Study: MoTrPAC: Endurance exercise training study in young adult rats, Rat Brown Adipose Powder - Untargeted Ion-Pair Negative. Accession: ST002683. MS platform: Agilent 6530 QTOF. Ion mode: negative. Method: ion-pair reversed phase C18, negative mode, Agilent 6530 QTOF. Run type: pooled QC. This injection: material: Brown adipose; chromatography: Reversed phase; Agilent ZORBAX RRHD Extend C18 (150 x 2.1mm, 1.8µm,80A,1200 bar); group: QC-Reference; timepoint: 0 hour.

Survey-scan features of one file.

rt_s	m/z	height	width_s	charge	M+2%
21	59.015	3.0e4	8	-	-
21	310.203	1.9e4	6	1	-
51	116.929	1.3e4	24	-	-
61	839.010	2.5e4	4	-	-
61	873.003	1.9e4	4	1	32
61	644.977	8.3e3	7	-	-
62	1018.991	2.5e4	12	-	-
62	955.003	1.4e4	6	-	-
62	806.979	1.0e4	12	-	-
62	1118.999	1.0e4	6	-	-
62	970.980	8.6e3	11	-	-
63	387.018	4.3e5	9	1	3
63	551.020	4.3e5	11	1	4
63	469.019	3.9e5	9	1	3
63	141.015	3.8e5	12	1	-
63	633.021	3.8e5	9	1	5
63	715.022	3.4e5	9	1	-
63	305.016	2.9e5	9	1	-
63	797.023	2.3e5	9	1	-
63	879.024	1.7e5	9	1	-
63	961.025	1.2e5	9	1	-
63	223.015	1.0e5	9	1	-
63	1141.000	8.1e4	9	-	-
63	1043.026	7.6e4	9	1	-
63	59.013	5.3e4	12	-	-
63	1125.026	4.8e4	9	1	-
63	1060.002	3.7e4	9	1	17
63	978.998	2.4e4	11	-	-
63	1100.000	1.3e4	9	-	-
63	1181.998	1.1e4	9	-	-
63	1190.490	8.3e3	7	-	-
63	733.997	8.3e3	10	-	-
64	566.993	3.3e5	9	1	11
64	812.997	2.6e5	9	1	14
64	484.992	2.1e5	9	1	10
64	894.998	2.0e5	9	1	14
64	402.991	1.4e5	9	1	-
64	320.989	5.1e4	7	1	10
66	730.996	3.5e5	9	1	12
66	648.995	3.4e5	9	1	12
66	746.969	1.9e5	9	1	18
66	976.999	1.6e5	9	1	-
66	828.970	1.6e5	9	1	21
66	664.967	1.6e5	9	1	19
66	910.971	1.5e5	9	1	20
66	992.972	1.4e5	9	1	20
66	582.967	1.2e5	9	1	20
66	1059.000	1.1e5	9	-	-
66	1074.973	1.1e5	9	1	21
66	1156.974	8.3e4	9	1	23
66	926.944	6.9e4	6	1	29
66	762.941	6.8e4	6	1	24
66	1008.944	6.6e4	6	1	29
66	844.943	6.4e4	8	1	27
66	1090.946	6.4e4	9	1	-
66	500.965	5.6e4	9	1	18
66	1172.947	5.0e4	6	-	-
66	680.941	4.5e4	8	1	23
66	418.964	3.0e4	9	1	17
66	1142.003	2.7e4	9	1	-
66	598.940	2.5e4	7	1	32
66	1106.919	2.4e4	6	-	-
66	1024.918	2.2e4	6	-	-
66	942.917	2.0e4	6	-	-
66	1188.921	1.8e4	6	-	-
66	1066.987	1.7e4	7	2	-
66	1107.984	1.6e4	9	-	-
66	860.916	1.6e4	6	-	-
66	1025.984	1.6e4	9	-	-
66	1174.951	1.5e4	8	1	-
66	1197.974	1.5e4	9	-	-
66	1033.973	1.5e4	6	-	-
66	984.985	1.4e4	6	2	-
66	1189.986	1.4e4	9	1	-
66	1115.975	1.3e4	9	-	-
66	1164.963	1.3e4	8	-	-
66	1017.997	1.2e4	9	-	-
66	1123.960	1.2e4	8	-	-
66	778.915	1.1e4	6	-	-
66	1010.009	1.0e4	9	-	-
66	1108.488	1.0e4	6	-	-
66	943.984	1.0e4	6	-	-
66	516.938	9.4e3	6	-	-
66	1149.488	9.4e3	9	1	-
66	1026.488	9.4e3	6	1	-
66	1198.477	9.2e3	6	-	-
66	1041.959	9.1e3	6	-	-
66	1157.477	9.0e3	8	1	-
66	1075.475	8.7e3	6	-	-
66	1116.476	8.6e3	6	2	-
66	1059.502	8.3e3	7	-	-
67	551.029	4.1e5	6	1	-
67	387.024	4.1e5	6	1	-
67	633.032	3.9e5	6	-	-
67	469.027	3.8e5	6	1	3
67	715.034	3.4e5	6	1	-
67	797.036	2.5e5	6	-	-
67	223.019	9.5e4	7	-	-
67	568.006	5.1e4	6	-	-
67	306.025	2.4e4	7	1	-
67	1173.977	2.0e4	9	1	-
67	404.997	1.4e4	6	-	-
67	1123.978	1.0e4	9	-	-
67	1082.976	9.9e3	8	-	-
69	854.999	2.9e4	7	-	-
69	757.023	2.8e4	5	-	-
69	772.996	2.5e4	7	-	-
69	870.973	1.3e4	7	-	-
69	788.969	1.1e4	7	-	-
69	537.014	8.4e3	7	-	-
70	593.010	4.7e4	7	-	-
70	839.014	3.4e4	6	-	-
70	870.960	1.9e4	7	-	-
70	619.013	1.5e4	4	-	-
70	709.013	1.3e4	5	1	-
70	937.997	8.7e3	5	-	-
71	593.018	3.7e4	5	-	-
71	511.016	3.7e4	6	-	-
71	675.020	2.9e4	5	-	-
71	347.011	2.8e4	6	-	-
71	690.995	2.8e4	5	-	-
71	526.989	2.6e4	6	-	-
71	463.010	1.7e4	3	-	-
71	627.014	1.3e4	7	-	-
71	562.985	1.2e4	4	-	-
71	127.001	1.2e4	5	-	-
71	545.012	1.2e4	6	-	-
71	381.008	1.2e4	4	-	-
71	706.968	1.2e4	5	-	-
71	726.986	1.1e4	4	-	-
71	624.966	9.8e3	5	-	-
71	478.985	9.7e3	6	-	-
71	642.989	9.1e3	5	-	-
71	808.985	9.0e3	4	-	-
72	217.003	2.0e4	5	-	-
72	299.006	1.3e4	4	-	-
72	116.929	9.6e3	4	-	-
73	239.078	1.8e4	4	-	-
73	359.120	9.7e3	3	-	-
74	179.056	4.5e4	5	1	-
74	104.035	2.5e4	4	-	-
74	242.080	2.1e4	6	1	-
74	131.046	1.6e4	5	-	-
74	331.128	1.3e4	3	-	-
75	145.062	1.0e5	8	1	-
75	316.117	3.6e4	6	1	-
75	402.165	3.0e4	5	1	-
75	214.049	1.7e4	7	-	-
75	638.212	1.3e4	4	-	-
75	410.127	9.0e3	3	-	-
76	381.111	1.2e5	5	1	6
76	631.139	4.6e4	5	-	-
76	756.154	3.2e4	5	-	-
76	506.125	3.0e4	5	-	-
76	881.167	2.5e4	3	1	28
76	1006.182	1.6e4	3	-	-
76	1131.196	1.3e4	3	-	-
76	763.227	1.1e4	4	-	-
76	271.005	1.0e4	7	-	-
76	633.137	1.0e4	4	-	-
76	589.093	9.7e3	4	-	-
76	758.151	9.4e3	3	-	-
76	1013.255	8.5e3	4	-	-
77	124.008	4.5e5	7	1	5
77	499.052	7.2e4	4	1	19
77	249.023	6.2e4	5	1	10
77	624.066	3.7e4	4	1	27
77	749.081	3.4e4	4	1	33
77	874.095	2.7e4	4	1	38
77	999.110	1.3e4	4	-	-
77	1124.124	8.7e3	4	-	-
78	79.958	3.9e4	7	-	-
78	278.982	3.4e4	5	1	6
78	325.126	2.2e4	8	1	5
78	630.121	2.0e4	4	-	-
78	505.107	1.6e4	4	-	-
78	89.026	1.2e4	7	-	-
78	755.135	1.0e4	4	-	-
78	304.071	9.6e3	8	-	-
78	637.194	8.5e3	4	-	-
79	118.052	2.3e4	5	-	-
79	286.061	1.2e4	5	-	-
79	298.115	1.1e4	6	-	-
79	387.166	8.5e3	4	1	-
79	636.176	8.3e3	4	-	-
80	367.107	1.7e5	4	1	6
80	366.110	4.2e4	4	-	-
80	88.042	2.7e4	5	-	-
80	130.063	2.4e4	4	-	-
80	310.126	1.8e4	5	-	-
80	555.156	1.1e4	4	-	-
80	547.170	9.2e3	4	-	-
81	279.090	1.1e4	4	-	-
81	157.038	1.0e4	6	-	-
82	114.057	8.7e3	6	-	-
84	173.094	9.4e3	5	-	-
85	78.960	1.3e4	7	-	-
85	323.079	1.0e4	4	-	-
86	116.072	3.5e4	8	1	-
86	140.013	2.7e4	7	-	-
